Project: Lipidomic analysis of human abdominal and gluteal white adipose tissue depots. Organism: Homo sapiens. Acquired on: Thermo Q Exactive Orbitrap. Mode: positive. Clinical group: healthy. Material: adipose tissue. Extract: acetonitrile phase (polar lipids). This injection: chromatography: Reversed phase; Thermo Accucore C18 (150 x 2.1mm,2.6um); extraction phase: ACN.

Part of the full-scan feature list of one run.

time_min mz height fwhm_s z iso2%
20.80 566.5712 6.1e4 61 - -
20.85 843.6844 4.7e5 13 1 -
20.85 769.5272 2.4e5 13 - -
20.85 764.5733 1.5e5 11 - -
20.85 523.4730 6.3e4 45 - -
20.89 896.7975 7.7e4 112 - -
20.89 255.1959 6.8e4 173 - -
20.89 593.5991 6.3e4 96 - -
20.89 818.7820 5.5e4 29 - -
20.94 730.5849 4.7e5 16 1 -
20.94 713.5574 2.1e5 13 - -
20.94 319.2250 6.3e4 45 - -
20.94 500.3955 6.2e4 83 - -
20.94 263.1645 5.6e4 16 - -
20.94 536.8036 5.4e4 21 - -
20.98 627.5404 7.2e4 207 - -
21.02 470.3333 5.2e4 16 - -
21.07 888.8029 2.1e5 27 1 -
21.07 893.7582 1.4e5 16 - -
21.07 817.6703 1.3e5 11 - -
21.07 446.8888 1.1e5 843 - -
21.07 408.9189 5.6e4 32 - -
21.07 710.6297 5.5e4 35 - -
21.11 325.2377 7.3e4 242 - -
21.11 642.5325 6.8e4 133 - -
21.11 365.2781 5.9e4 45 - -
21.11 619.3528 5.7e4 24 - -
21.16 475.3107 6.8e4 93 - -
21.16 461.3279 6.3e4 27 - -
21.16 640.5883 5.3e4 48 - -
21.20 867.7430 4.3e5 16 1 -
21.20 488.9565 6.3e4 37 - -
21.20 376.3066 6.2e4 37 - -
21.20 461.3658 5.2e4 21 - -
21.20 699.7970 5.2e4 45 - -
21.25 862.7875 5.5e5 16 1 -
21.34 343.1320 1.6e5 1042 - -
21.34 493.1232 1.2e5 858 - -
21.34 293.1737 7.2e4 152 - -
21.34 371.8852 5.9e4 48 - -
21.34 295.2128 5.5e4 37 - -
21.38 684.6131 6.3e4 51 - -
21.38 522.3859 5.5e4 19 - -
21.38 358.3685 5.4e4 21 - -
21.42 836.7714 5.5e5 27 1 -
21.42 841.7271 4.1e5 21 1 19
21.47 359.8595 6.0e4 32 - -
21.47 615.5795 5.2e4 21 - -
21.47 396.9077 5.0e4 21 - -
21.51 465.3622 6.0e4 19 - -
21.56 593.4431 6.2e4 35 - -
21.56 252.2042 5.5e4 21 - -
21.60 930.8489 2.9e5 16 1 -
21.60 928.8342 2.3e5 16 1 -
21.60 933.7905 1.5e5 16 1 -
21.60 306.2430 5.6e4 37 - -
21.65 810.7551 4.1e5 19 1 -
21.65 815.7108 3.2e5 48 1 -
21.65 558.4371 6.2e4 53 - -
21.65 818.7818 6.2e4 16 - -
21.69 724.6100 9.4e4 708 - -
21.69 267.2323 6.5e4 101 - -
21.69 752.6407 6.4e4 29 - -
21.69 643.8361 5.9e4 35 - -
21.69 427.2462 5.7e4 32 - -
21.69 635.8806 5.3e4 27 - -
21.73 905.8329 4.5e5 24 1 -
21.73 415.1061 6.2e4 19 - -
21.73 729.5205 6.1e4 59 - -
21.73 497.8318 4.9e4 16 - -
21.78 464.3750 7.3e4 390 - -
21.78 549.4886 6.6e4 120 - -
21.78 571.4285 6.1e4 19 - -
21.78 578.5237 5.9e4 24 - -
21.78 552.5076 5.5e4 53 - -
21.82 372.1366 6.2e4 143 - -
21.82 313.0977 5.4e4 48 - -
21.82 845.8014 5.3e4 24 - -
21.87 585.5295 6.9e4 74 - -
21.87 837.7377 6.8e4 210 - -
21.96 871.7159 5.7e5 16 1 26
21.96 369.2642 6.5e4 40 - -
21.96 740.6407 5.5e4 27 - -
21.96 565.8194 5.3e4 19 - -
22.00 281.2117 7.3e4 454 - -
22.00 855.8279 6.6e4 27 - -
22.00 417.3020 5.5e4 24 - -
22.09 319.2250 5.7e4 24 - -
22.13 619.3529 5.8e4 37 - -
22.18 845.7010 1.3e5 11 - -
22.18 865.8069 1.1e5 42 - -
22.18 436.8727 5.5e4 21 - -
22.18 593.5994 5.5e4 32 - -
22.18 470.3337 5.4e4 21 - -
22.22 378.9012 9.9e4 754 - -
22.22 258.1364 6.0e4 29 - -
22.22 615.5797 5.6e4 19 - -
22.22 372.1668 5.2e4 24 - -
22.27 895.7747 1.4e5 19 - -
22.31 890.8188 1.7e5 19 1 -
22.31 432.2815 7.1e4 569 - -
22.31 457.2766 4.7e4 19 - -
22.35 500.3959 6.6e4 125 - -
22.35 532.3857 6.2e4 43 - -
22.35 261.2218 5.5e4 82 - -
22.40 838.7876 1.4e5 50 1 -
22.40 843.7431 1.3e5 45 1 -
22.40 328.2572 5.6e4 66 - -
22.44 869.7583 1.3e5 40 1 -
22.44 359.8595 6.0e4 138 - -
22.44 604.7911 5.6e4 24 - -
22.49 930.8505 2.1e5 16 1 -
22.49 935.8064 1.9e5 13 1 -
22.49 864.8036 1.8e5 42 - -
22.49 499.9059 1.0e5 660 - -
22.49 752.6411 6.0e4 50 - -
22.62 619.3534 6.2e4 42 - -
22.62 532.3860 5.9e4 40 - -
22.62 964.7855 5.6e4 24 - -
22.62 710.6305 5.4e4 27 - -
22.66 894.8097 6.1e4 48 - -
22.66 369.2642 5.6e4 21 - -
22.66 282.2798 5.0e4 16 - -
22.71 295.2128 6.6e4 141 - -
22.71 774.2742 5.6e4 19 - -
22.71 846.7565 5.3e4 27 - -
22.75 863.7541 6.0e4 64 - -
22.75 497.8321 5.7e4 48 - -
22.75 474.3437 5.2e4 19 - -
22.75 810.7538 5.1e4 37 - -
22.80 925.7631 2.1e5 13 1 -
22.80 932.8642 8.4e4 11 - -
22.80 263.1647 6.3e4 106 - -
22.80 341.2690 6.2e4 181 - -
22.80 523.4735 5.9e4 42 - -
22.80 436.8726 5.9e4 27 - -
22.80 566.5717 5.6e4 29 - -
22.84 406.9537 4.9e4 40 - -
22.89 684.6133 6.3e4 117 - -
22.89 680.5838 5.4e4 53 - -
22.89 876.7367 5.4e4 29 - -
22.93 408.9189 5.5e4 66 - -
22.93 333.3351 5.5e4 27 - -
22.93 855.8311 5.3e4 45 - -
22.97 899.7483 1.6e5 11 1 -
22.97 606.7884 5.2e4 48 - -
22.97 287.2420 5.1e4 48 - -
22.97 552.5075 5.0e4 32 - -
22.97 550.2188 4.8e4 32 - -
23.02 687.2031 6.2e4 42 - -
23.06 558.4373 5.9e4 178 - -
23.06 688.5225 5.6e4 29 - -
23.06 643.8363 5.1e4 35 - -
23.11 376.3069 5.5e4 16 - -
23.15 448.3513 6.0e4 85 - -
23.24 852.8020 3.7e5 19 1 -
23.24 857.7585 2.5e5 16 1 -
23.24 297.2065 5.5e4 19 - -
23.28 528.9131 5.2e4 19 - -
23.33 427.2461 6.2e4 152 - -
23.33 585.5298 5.9e4 85 - -
23.33 356.3894 5.4e4 24 - -
23.37 642.5331 7.1e4 229 - -
23.37 383.3164 6.0e4 90 - -
23.37 282.2798 5.6e4 32 - -
23.37 472.3642 4.9e4 32 - -
23.42 504.3911 6.5e4 104 - -
23.42 490.3758 5.6e4 42 - -
23.46 272.2226 5.8e4 32 - -
23.46 680.5844 5.4e4 21 - -
23.46 426.2190 5.4e4 16 - -
23.51 303.1585 5.8e4 40 - -
23.51 701.2561 5.6e4 45 - -
23.55 302.2332 4.6e4 29 - -
23.59 565.8197 5.6e4 122 - -
23.59 504.3211 5.4e4 66 - -
23.64 640.5887 5.6e4 56 - -
23.64 305.1735 5.0e4 48 - -
23.64 774.2750 4.8e4 19 - -
23.68 894.8099 5.7e4 29 - -
23.68 710.6300 5.4e4 37 - -
23.68 345.2643 5.1e4 11 - -
23.68 588.5524 4.9e4 45 - -
23.73 932.8659 9.2e4 13 - -
23.73 371.8853 6.8e4 90 - -
23.73 363.1721 5.7e4 48 - -
23.73 271.1542 5.1e4 40 - -
23.77 719.8554 1.2e5 719 - -
23.77 270.3161 5.4e4 35 - -
23.77 585.4770 5.0e4 27 - -
23.82 313.1631 5.3e4 24 - -
23.82 486.3799 5.3e4 16 - -
23.90 550.2189 5.7e4 72 - -
23.90 342.2279 4.4e4 24 - -
23.95 699.7976 6.8e4 183 - -
23.95 582.8639 5.3e4 16 - -
23.95 481.2849 5.0e4 27 - -
23.95 391.3420 4.5e4 19 - -
23.99 906.8531 1.8e5 16 1 -
23.99 911.8060 1.7e5 16 1 -
23.99 627.5406 6.3e4 191 - -
23.99 606.7884 6.3e4 50 - -
23.99 688.5222 6.2e4 130 - -
23.99 514.4101 5.2e4 66 - -
23.99 436.8588 5.0e4 42 - -
24.04 504.3912 6.9e4 173 - -
24.04 345.2644 5.7e4 21 - -
24.04 415.1066 5.2e4 109 - -
24.08 523.4732 5.7e4 80 - -
24.08 465.3622 5.3e4 42 - -
24.08 674.7761 5.0e4 24 - -
24.13 266.1735 5.8e4 75 - -
24.13 474.3434 4.9e4 19 - -
24.17 329.1601 4.9e4 21 - -
24.21 328.2572 6.0e4 96 - -
24.21 593.5994 5.5e4 51 - -
24.21 638.3102 4.9e4 29 - -
24.26 774.2747 5.4e4 21 - -
24.30 880.8319 1.3e5 24 - -
24.30 885.7900 8.7e4 11 - -
24.30 855.8304 6.4e4 67 - -
24.30 601.4718 4.7e4 21 - -
24.35 275.2010 5.5e4 37 - -
24.39 294.2410 5.3e4 35 - -
24.39 286.9077 5.0e4 32 - -
24.43 906.8274 5.9e4 16 - -
24.43 287.2420 4.6e4 16 - -
24.48 371.3274 7.3e4 454 - -
24.48 363.1722 6.3e4 19 - -
24.48 552.5079 5.5e4 43 - -
24.48 542.9289 5.0e4 37 - -
24.52 554.4631 5.5e4 40 - -
24.57 680.5838 5.8e4 88 - -
24.57 450.3586 5.1e4 27 - -
24.61 362.2909 6.7e4 101 - -
24.61 687.2034 5.9e4 61 - -
24.61 876.7358 5.8e4 29 - -
24.61 356.3893 5.7e4 85 - -
24.66 371.8853 6.0e4 51 - -
24.66 541.4515 5.9e4 178 - -
24.70 556.9442 6.3e4 29 - -
24.70 457.2762 5.2e4 53 - -
24.75 272.2226 6.7e4 53 - -
24.75 532.3859 5.6e4 22 - -
24.75 761.2224 5.5e4 21 - -
24.75 774.2745 5.5e4 11 - -
24.75 672.5275 5.1e4 22 - -
24.79 845.8014 6.7e4 168 - -
24.79 297.2066 5.1e4 56 - -
24.79 615.5793 5.0e4 16 - -
24.84 514.4102 6.0e4 48 - -
24.84 313.0977 5.8e4 53 - -
24.84 638.3098 5.3e4 21 - -
24.88 567.8934 8.5e4 518 - -
24.88 906.8279 7.5e4 120 - -
24.88 674.7752 4.9e4 29 - -
24.93 464.9125 5.7e4 21 - -
24.93 351.2532 5.4e4 61 - -
24.97 635.8807 6.5e4 53 - -
24.97 305.1733 4.9e4 40 - -
25.01 476.3311 6.1e4 45 - -
25.01 363.1722 5.8e4 19 - -
25.01 352.9845 5.0e4 29 - -
25.06 500.3958 6.0e4 91 - -
25.06 557.8643 5.6e4 19 - -
25.06 643.8358 5.2e4 16 - -
25.06 474.3434 4.8e4 19 - -
25.06 797.7437 4.7e4 40 - -
25.10 702.8649 3.4e5 668 - -
25.10 964.7855 6.1e4 85 - -
25.10 328.2573 5.9e4 53 - -
25.10 369.2643 5.3e4 29 - -
25.15 770.8523 2.2e5 564 - -
25.15 876.7359 6.2e4 27 - -
25.15 311.1272 5.0e4 24 - -
25.19 411.1198 6.1e4 82 - -
25.19 450.3586 6.0e4 53 - -
25.19 672.7787 5.4e4 45 - -
25.24 421.8893 6.7e4 324 - -
25.24 406.9536 6.4e4 128 - -
25.24 450.8966 5.7e4 21 - -
25.28 402.3585 5.6e4 40 - -
25.32 541.4515 6.0e4 34 - -
25.32 708.5136 5.6e4 13 - -
25.37 787.8428 9.9e4 639 - -
25.41 838.8395 1.4e5 529 - -
25.41 687.2035 6.3e4 45 - -
25.41 408.9179 5.4e4 29 - -
25.41 315.2728 4.9e4 19 - -
25.46 896.7980 8.2e4 255 - -
25.46 846.7577 5.1e4 19 - -
25.50 460.9252 8.8e4 489 - -
25.50 509.3889 5.2e4 34 - -
25.50 261.1491 4.8e4 64 - -
25.55 710.6300 5.6e4 93 - -
25.55 461.3658 5.5e4 56 - -
25.55 303.2899 5.3e4 61 - -
25.59 623.3050 6.4e4 111 - -
25.63 774.2746 4.7e4 21 - -
25.68 272.2226 5.7e4 61 - -
25.68 615.5793 5.5e4 74 - -
25.68 342.2643 5.3e4 27 - -
25.72 436.8591 4.8e4 37 - -
25.77 638.3103 6.1e4 40 - -
25.77 415.1068 5.4e4 42 - -
25.77 271.1160 5.1e4 34 - -
25.81 855.7430 6.4e4 13 - -
25.81 261.2219 6.2e4 27 - -
25.81 754.6201 5.9e4 29 - -
25.81 341.0944 5.9e4 40 - -
25.81 475.4159 5.8e4 16 - -
25.85 474.9414 8.5e4 577 - -
25.85 362.2909 7.9e4 16 - -
25.85 504.3212 6.3e4 53 - -
25.90 593.5993 5.9e4 45 - -
25.90 556.9443 5.6e4 56 - -
25.99 489.8771 7.2e4 117 - -
25.99 708.5139 6.3e4 45 - -
25.99 752.6409 6.1e4 61 - -
26.03 255.1960 7.9e4 632 - -
26.03 894.8102 7.4e4 29 - -
26.03 294.2410 6.6e4 109 - -
26.03 701.2561 5.9e4 29 - -
26.03 326.3424 5.5e4 24 - -
26.03 297.2067 5.3e4 42 - -
26.08 486.3799 6.2e4 77 - -
26.08 311.1272 5.7e4 37 - -
26.08 432.9193 5.6e4 37 - -
26.08 566.5713 5.3e4 32 - -
26.08 266.1736 5.1e4 21 - -
26.12 500.3959 7.1e4 40 - -
26.12 845.8014 6.3e4 61 - -
26.12 351.2534 5.7e4 35 - -
26.12 270.3161 5.2e4 48 - -
26.12 413.2385 4.9e4 45 - -
26.16 464.9125 5.3e4 16 - -
26.21 295.2127 6.5e4 88 - -
26.21 427.2462 5.3e4 29 - -
26.21 271.1541 5.3e4 29 - -
26.25 365.2782 7.8e4 300 - -
26.25 699.7975 6.5e4 72 - -
26.25 627.5403 6.3e4 27 - -
26.25 640.5888 6.2e4 53 - -
26.25 253.1436 5.1e4 19 - -
26.30 762.8210 9.0e4 385 - -
26.30 575.8486 7.7e4 353 - -
26.34 356.3892 5.9e4 53 - -
26.34 518.3704 5.4e4 64 - -
26.39 369.8885 2.0e5 1096 - -
26.39 420.9690 6.0e4 77 - -
26.39 964.7865 5.8e4 16 - -
26.47 507.8604 7.8e4 377 - -
26.47 740.6410 5.6e4 21 - -
26.52 528.9133 5.5e4 42 - -
26.52 299.1476 5.4e4 88 - -
26.56 820.7793 5.9e4 21 - -
26.56 774.2748 5.8e4 82 - -
26.56 481.2852 5.2e4 24 - -
26.61 341.2691 5.7e4 40 - -
26.61 352.9846 5.3e4 69 - -
26.65 554.4631 6.5e4 151 - -
26.65 450.8964 5.4e4 21 - -
26.69 738.6264 5.9e4 27 - -
26.69 476.3309 5.7e4 40 - -
26.74 532.3856 6.2e4 42 - -
26.74 303.2900 5.6e4 21 - -
26.78 329.3613 5.9e4 24 - -
26.78 767.7852 5.1e4 32 - -
26.78 821.7449 5.1e4 29 - -
26.83 640.5886 5.3e4 34 - -
26.87 475.4155 6.8e4 252 - -
26.87 680.5839 5.7e4 69 - -
26.87 444.3326 5.3e4 16 - -
26.87 261.1491 5.1e4 27 - -
26.92 837.7379 7.3e4 149 - -
26.92 336.2387 5.9e4 48 - -
26.92 402.3584 5.9e4 34 - -
26.92 627.2377 5.9e4 37 - -
26.92 369.2641 5.8e4 53 - -
26.96 876.7362 5.6e4 82 - -
26.96 575.8484 5.2e4 24 - -
27.00 687.4431 6.1e4 19 - -
27.00 566.5714 6.0e4 13 - -
27.00 358.1510 4.9e4 16 - -
27.05 536.1667 1.6e5 422 1 -
27.05 422.3271 1.5e5 204 - -
27.05 450.3585 7.7e4 201 - -
27.05 252.2042 6.1e4 205 - -
27.05 317.1157 5.6e4 37 - -
27.05 833.2423 5.4e4 19 - -
27.05 416.3744 5.0e4 21 - -
27.09 648.4637 9.2e4 629 - -
27.09 291.8720 7.7e4 194 - -
27.09 415.1066 6.2e4 48 - -
27.09 675.4155 5.4e4 40 - -
27.14 637.3064 1.9e5 701 - -
27.14 701.2558 7.8e4 80 - -
27.14 326.3423 7.1e4 87 - -
27.14 687.2028 6.9e4 143 - -
27.14 283.8403 6.1e4 45 - -
